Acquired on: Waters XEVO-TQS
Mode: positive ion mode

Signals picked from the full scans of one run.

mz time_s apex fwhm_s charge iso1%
426.832 1029 4.6e7 20 - -
427.664 1029 4.1e7 18 - -
443.991 1029 3.7e7 20 - -
132.725 1029 3.0e7 77 - -
443.799 1029 2.4e7 18 - -
427.280 1030 6.7e7 20 - -
314.972 1030 5.6e7 20 - -
315.420 1030 5.5e7 18 - -
444.567 1030 3.3e7 21 - -
132.981 1030 3.0e7 84 - -
444.631 1030 3.0e7 21 - -
315.613 1030 2.7e7 19 - -
427.856 1030 2.4e7 22 - -
315.100 1031 6.7e7 18 - -
315.164 1031 6.5e7 22 - -
427.152 1031 6.5e7 19 - -
315.036 1031 6.4e7 20 - -
427.216 1031 6.3e7 20 - -
427.472 1031 6.2e7 19 - -
315.292 1031 6.0e7 20 - -
426.960 1031 5.9e7 18 - -
314.844 1031 5.7e7 18 - -
314.780 1031 4.9e7 20 - -
314.716 1031 4.8e7 19 - -
444.439 1031 4.3e7 17 - -
444.247 1031 4.2e7 19 - -
444.119 1031 4.2e7 18 - -
315.548 1031 4.0e7 18 - -
444.375 1031 3.8e7 20 - -
444.055 1031 3.7e7 19 - -
314.652 1031 2.9e7 20 - -
132.853 1031 2.8e7 78 - -
443.863 1031 2.8e7 19 - -
427.920 1031 2.1e7 20 - -
427.088 1032 6.4e7 19 - -
426.896 1032 5.2e7 20 - -
444.311 1032 4.4e7 20 - -
444.183 1032 3.9e7 19 - -
426.768 1032 3.4e7 18 - -
427.728 1032 3.1e7 19 - -
133.301 1032 2.6e7 80 - -
427.984 1032 2.2e7 15 - -
71.308 1032 2.1e7 74 - -
132.917 1033 3.2e7 83 - -
133.237 1033 3.0e7 79 - -
133.109 1034 3.0e7 73 - -
133.173 1035 2.9e7 79 - -
528.441 1042 2.6e7 15 - -
528.505 1042 2.3e7 19 - -
528.249 1043 2.5e7 17 - -
528.377 1043 2.5e7 18 - -
528.185 1043 2.4e7 15 - -
527.993 1043 2.3e7 14 - -
512.115 1043 2.1e7 13 - -
528.313 1044 2.9e7 17 - -
528.121 1044 2.7e7 15 - -
512.243 1044 2.4e7 16 - -
512.499 1044 2.1e7 16 - -
512.179 1045 2.5e7 15 - -
70.987 1045 2.4e7 88 - -
512.435 1045 2.3e7 14 - -
512.307 1045 2.2e7 12 - -
512.371 1045 2.2e7 13 - -
149.184 1046 4.7e7 77 - -
528.057 1046 2.4e7 14 - -
267.780 1046 2.2e7 46 - -
528.569 1046 2.1e7 14 - -
268.100 1047 2.7e7 47 - -
268.420 1047 2.2e7 32 - -
268.164 1048 3.0e7 44 - -
267.844 1048 2.6e7 48 - -
268.356 1048 2.6e7 47 - -
71.051 1048 2.4e7 72 - -
267.908 1049 2.9e7 45 - -
268.228 1049 2.7e7 47 - -
268.292 1049 2.7e7 47 - -
268.036 1050 2.9e7 44 - -
267.972 1050 2.8e7 46 - -
136.375 1052 6.8e7 49 - -
137.208 1052 2.3e7 50 - -
135.991 1053 1.1e8 46 - -
136.055 1053 1.1e8 48 - -
136.119 1053 1.0e8 49 - -
136.183 1053 1.0e8 49 - -
135.863 1053 1.0e8 50 - -
135.799 1053 1.0e8 48 - -
136.247 1053 9.8e7 48 - -
118.124 1053 9.1e7 17 - -
136.311 1053 9.0e7 50 - -
117.995 1053 8.7e7 17 - -
118.316 1053 8.0e7 18 - -
118.252 1053 8.0e7 21 - -
135.607 1053 7.6e7 48 - -
135.543 1053 5.7e7 48 - -
293.585 1053 4.4e7 31 - -
136.439 1053 4.1e7 48 - -
136.504 1053 2.6e7 47 - -
135.927 1054 1.1e8 46 - -
135.735 1054 1.0e8 45 - -
135.671 1054 9.4e7 45 - -
117.867 1054 8.7e7 15 - -
293.137 1054 8.6e7 28 - -
118.060 1054 8.1e7 16 - -
117.739 1054 7.1e7 15 - -
293.457 1054 6.8e7 30 - -
118.380 1054 6.0e7 20 - -
117.611 1054 5.0e7 17 - -
118.444 1054 3.5e7 16 - -
95.196 1054 3.2e7 46 - -
293.649 1054 3.1e7 29 - -
117.547 1054 3.0e7 18 - -
136.952 1054 2.5e7 56 - -
137.144 1054 2.3e7 59 - -
293.778 1054 2.1e7 32 - -
136.760 1054 2.1e7 57 - -
118.508 1054 2.1e7 9 - -
118.188 1055 8.7e7 16 - -
293.265 1055 8.4e7 30 - -
117.803 1055 8.0e7 18 - -
293.201 1055 7.9e7 31 - -
117.931 1055 7.8e7 18 - -
117.675 1055 6.2e7 18 - -
293.393 1057 7.7e7 30 - -
293.009 1057 7.4e7 29 - -
292.881 1057 7.0e7 30 - -
292.817 1057 6.4e7 30 - -
292.753 1057 6.0e7 30 - -
293.521 1057 5.8e7 31 - -
279.242 1057 2.8e7 615 - -
293.073 1058 8.0e7 30 - -
292.945 1058 8.0e7 30 - -
293.329 1058 7.8e7 31 - -
292.689 1058 4.5e7 31 - -
293.714 1058 2.5e7 28 - -
96.797 1058 2.4e7 62 - -
124.784 1060 3.8e7 22 - -
80.850 1060 2.4e7 48 - -
137.272 1060 2.2e7 49 - -
124.976 1061 4.8e7 21 - -
124.848 1061 4.7e7 21 - -
124.912 1061 4.7e7 21 - -
125.040 1061 4.6e7 20 - -
125.232 1061 4.3e7 21 - -
125.104 1061 4.2e7 22 - -
125.296 1061 4.0e7 20 - -
124.720 1061 3.8e7 21 - -
125.360 1061 3.6e7 21 - -
124.656 1061 3.1e7 19 - -
125.424 1061 2.4e7 20 - -
278.730 1061 2.3e7 614 - -
135.479 1061 2.3e7 52 - -
124.592 1061 2.2e7 20 - -
122.927 1061 2.1e7 79 - -
125.168 1062 4.6e7 22 - -
146.814 1062 2.4e7 207 - -
96.669 1062 2.2e7 61 - -
150.849 1062 2.1e7 49 - -
151.297 1062 2.1e7 47 - -
97.246 1063 2.5e7 61 - -
96.925 1063 2.5e7 65 - -
96.861 1063 2.5e7 61 - -
97.182 1063 2.4e7 68 - -
68.554 1063 2.1e7 71 - -
277.065 1064 6.2e7 42 - -
69.194 1064 2.9e7 54 - -
80.914 1064 2.3e7 50 - -
81.107 1064 2.2e7 49 - -
276.873 1065 5.2e7 44 - -
68.810 1065 3.0e7 60 - -
278.858 1065 2.6e7 617 - -
279.306 1065 2.5e7 609 - -
137.016 1065 2.3e7 56 - -
137.080 1065 2.3e7 62 - -
151.105 1065 2.2e7 65 - -
150.785 1065 2.1e7 67 - -
69.002 1066 3.1e7 70 - -
68.938 1066 2.9e7 61 - -
68.682 1066 2.7e7 61 - -
146.750 1066 2.4e7 295 - -
151.169 1066 2.3e7 48 - -
147.262 1066 2.2e7 102 - -
151.233 1066 2.1e7 67 - -
277.257 1067 6.4e7 42 - -
277.193 1067 6.4e7 43 - -
277.129 1067 6.3e7 42 - -
276.809 1067 5.2e7 43 - -
277.577 1067 3.8e7 42 - -
95.004 1067 3.6e7 42 - -
94.812 1067 3.1e7 45 - -
94.940 1067 3.1e7 53 - -
97.118 1067 2.9e7 61 - -
97.053 1067 2.8e7 62 - -
96.989 1067 2.8e7 63 - -
80.786 1067 2.6e7 52 - -
146.942 1067 2.5e7 271 - -
95.324 1067 2.4e7 44 - -
81.042 1067 2.4e7 64 - -
96.733 1067 2.3e7 61 - -
80.722 1067 2.3e7 55 - -
107.108 1067 2.2e7 33 - -
81.235 1067 2.1e7 52 - -
97.310 1067 2.1e7 69 - -
277.385 1068 6.1e7 42 - -
277.449 1068 5.2e7 44 - -
95.132 1068 3.2e7 50 - -
95.068 1068 3.0e7 47 - -
136.888 1068 2.3e7 58 - -
122.863 1068 2.2e7 87 - -
147.198 1068 2.2e7 309 - -
94.620 1068 2.1e7 42 - -
81.171 1068 2.1e7 63 - -
95.965 1068 2.1e7 41 - -
94.876 1069 3.1e7 53 - -
94.748 1069 3.0e7 53 - -
95.260 1069 2.9e7 54 - -
88.984 1069 2.8e7 155 - -
94.684 1069 2.6e7 43 - -
80.978 1069 2.2e7 53 - -
146.622 1069 2.1e7 99 - -
277.513 1070 5.0e7 42 - -
69.258 1070 2.5e7 61 - -
147.006 1070 2.5e7 316 - -
277.705 1070 2.3e7 38 - -
123.183 1070 2.3e7 82 - -
146.878 1070 2.3e7 311 - -
121.134 1070 2.3e7 68 - -
120.877 1070 2.3e7 70 - -
120.941 1070 2.1e7 73 - -
135.287 1070 2.1e7 29 - -
277.321 1071 6.5e7 42 - -
276.937 1071 6.0e7 45 - -
276.745 1071 4.6e7 45 - -
89.048 1071 3.0e7 460 - -
68.618 1071 2.6e7 44 - -
147.134 1071 2.4e7 289 - -
150.913 1071 2.4e7 66 - -
151.041 1071 2.2e7 67 - -
121.005 1071 2.1e7 78 - -
122.991 1071 2.1e7 102 - -
68.874 1072 3.0e7 57 - -
277.641 1072 2.6e7 43 - -
69.322 1072 2.2e7 66 - -
96.029 1072 2.1e7 42 - -
277.001 1073 6.0e7 42 - -
69.066 1073 3.3e7 54 - -
68.746 1073 2.9e7 47 - -
69.707 1073 2.6e7 46 - -
69.130 1074 2.9e7 44 - -
276.681 1074 2.9e7 49 - -
70.091 1074 2.7e7 38 - -
147.070 1074 2.4e7 307 - -
136.824 1074 2.3e7 51 - -
130.099 1074 2.2e7 60 - -
96.093 1074 2.1e7 36 - -
150.977 1074 2.1e7 65 - -
175.120 1075 3.3e7 32 - -
89.176 1075 3.0e7 92 - -
175.312 1075 2.5e7 26 - -
88.600 1075 2.1e7 77 - -
113.064 1075 2.1e7 32 - -
174.927 1076 3.6e7 21 - -
175.184 1076 3.1e7 42 - -
69.963 1076 2.7e7 36 - -
123.119 1076 2.3e7 74 - -
177.105 1076 2.1e7 72 - -
174.799 1077 3.2e7 25 - -
175.248 1077 3.0e7 28 - -
88.920 1077 3.0e7 439 - -
70.155 1077 2.8e7 42 - -
89.240 1077 2.8e7 446 - -
69.899 1077 2.8e7 38 - -
69.771 1077 2.6e7 41 - -
70.219 1077 2.5e7 39 - -
174.543 1077 2.4e7 17 - -
88.664 1077 2.4e7 83 - -
139.129 1077 2.3e7 42 - -
69.642 1077 2.2e7 34 - -
123.055 1077 2.1e7 131 - -
148.095 1077 2.1e7 18 - -
129.843 1077 2.1e7 45 - -
70.283 1077 2.1e7 41 - -
147.967 1077 2.1e7 25 - -
174.735 1078 3.1e7 41 - -
70.027 1078 3.0e7 40 - -
138.937 1078 2.6e7 39 - -
69.835 1078 2.6e7 55 - -
139.001 1078 2.5e7 42 - -
139.193 1078 2.5e7 38 - -
174.607 1078 2.4e7 18 - -
148.031 1078 2.4e7 20 - -
130.227 1078 2.4e7 66 - -
138.745 1078 2.3e7 37 - -
129.971 1078 2.3e7 75 - -
138.873 1078 2.3e7 36 - -
138.809 1078 2.2e7 61 - -
148.479 1078 2.1e7 4 - -
138.681 1078 2.1e7 49 - -
175.055 1079 3.5e7 22 - -
174.991 1079 3.3e7 24 - -
174.863 1079 3.1e7 26 - -
88.792 1079 3.0e7 103 - -
88.856 1079 3.0e7 122 - -
278.666 1079 2.2e7 611 - -
116.138 1079 2.1e7 17 - -
174.671 1080 2.5e7 28 - -
116.074 1080 2.2e7 21 - -
139.065 1081 2.2e7 63 - -
182.356 1101 1.3e8 23 - -
183.252 1101 3.5e7 19 - -
183.316 1101 3.2e7 19 - -
182.420 1102 1.3e8 22 - -
182.228 1102 1.3e8 23 - -
182.164 1102 1.3e8 23 - -
182.100 1102 1.3e8 23 - -
182.292 1102 1.3e8 24 - -
182.036 1102 1.3e8 24 - -
83.092 1102 3.9e7 18 - -
99.807 1102 3.9e7 14 - -
83.028 1102 3.8e7 15 - -
83.156 1102 3.8e7 14 - -
82.964 1102 3.8e7 23 - -
99.743 1102 3.6e7 15 - -
82.836 1102 3.5e7 16 - -
183.381 1102 3.4e7 15 - -
83.220 1102 3.4e7 20 - -
83.284 1102 3.4e7 18 - -
82.900 1102 3.4e7 19 - -
82.772 1102 3.2e7 19 - -
82.708 1102 3.2e7 16 - -
82.644 1102 2.9e7 14 - -
181.844 1103 1.3e8 18 - -
181.908 1103 1.3e8 21 - -
181.780 1103 1.3e8 15 - -
182.484 1103 1.3e8 19 - -
182.548 1103 1.2e8 14 - -
181.716 1103 1.2e8 15 - -
99.935 1103 4.8e7 14 - -
99.999 1103 4.6e7 15 - -
100.064 1103 4.5e7 15 - -
183.060 1103 3.4e7 18 - -
183.188 1103 3.4e7 17 - -
183.124 1103 3.3e7 15 - -
182.932 1103 3.0e7 19 - -
183.445 1103 2.9e7 14 - -
182.996 1103 2.9e7 17 - -
182.740 1103 2.8e7 16 - -
83.348 1103 2.7e7 21 - -
99.615 1103 2.4e7 14 - -
183.509 1103 2.3e7 15 - -
181.972 1104 1.3e8 22 - -
181.651 1104 7.4e7 12 - -
182.612 1104 6.3e7 15 - -
100.192 1104 4.9e7 13 - -
100.256 1104 4.9e7 15 - -
99.871 1104 4.6e7 14 - -
100.320 1104 4.4e7 13 - -
182.676 1104 4.2e7 15 - -
100.384 1104 3.6e7 15 - -
99.679 1104 3.1e7 14 - -
182.868 1104 2.9e7 19 - -
182.804 1104 2.8e7 18 - -
100.448 1104 2.5e7 12 - -
100.128 1105 5.3e7 15 - -
164.873 1106 2.1e7 13 - -
724.414 1117 2.3e7 10 - -
724.030 1117 2.2e7 12 - -
724.286 1117 2.2e7 11 - -
724.158 1118 2.5e7 10 - -
724.350 1118 2.5e7 9 - -
724.094 1118 2.4e7 11 - -
724.222 1118 2.4e7 10 - -
723.966 1118 2.3e7 12 - -
724.478 1118 2.1e7 10 - -
765.259 1120 2.4e7 10 - -
765.195 1120 2.2e7 12 - -
765.323 1120 2.1e7 11 - -
58.883 1142 5.1e7 41 - -
58.563 1142 2.8e7 22 - -
58.947 1146 6.1e7 41 - -
59.075 1146 6.0e7 40 - -
58.819 1146 5.8e7 41 - -
59.203 1146 5.7e7 40 - -
59.011 1146 5.7e7 40 - -
59.139 1146 5.6e7 41 - -
58.755 1146 5.4e7 40 - -
59.267 1146 5.0e7 40 - -
58.691 1146 4.7e7 40 - -
58.627 1146 3.9e7 41 - -
59.331 1146 3.5e7 40 - -
152.129 1165 2.9e7 19 - -
152.065 1167 2.9e7 20 - -
152.001 1168 2.7e7 19 - -
152.257 1168 2.6e7 19 - -
152.193 1168 2.4e7 19 - -
151.681 1168 2.3e7 18 - -
151.937 1169 2.8e7 19 - -
151.873 1170 2.9e7 18 - -
151.745 1173 2.7e7 19 - -
151.809 1173 2.7e7 20 - -
151.617 1173 2.2e7 19 - -
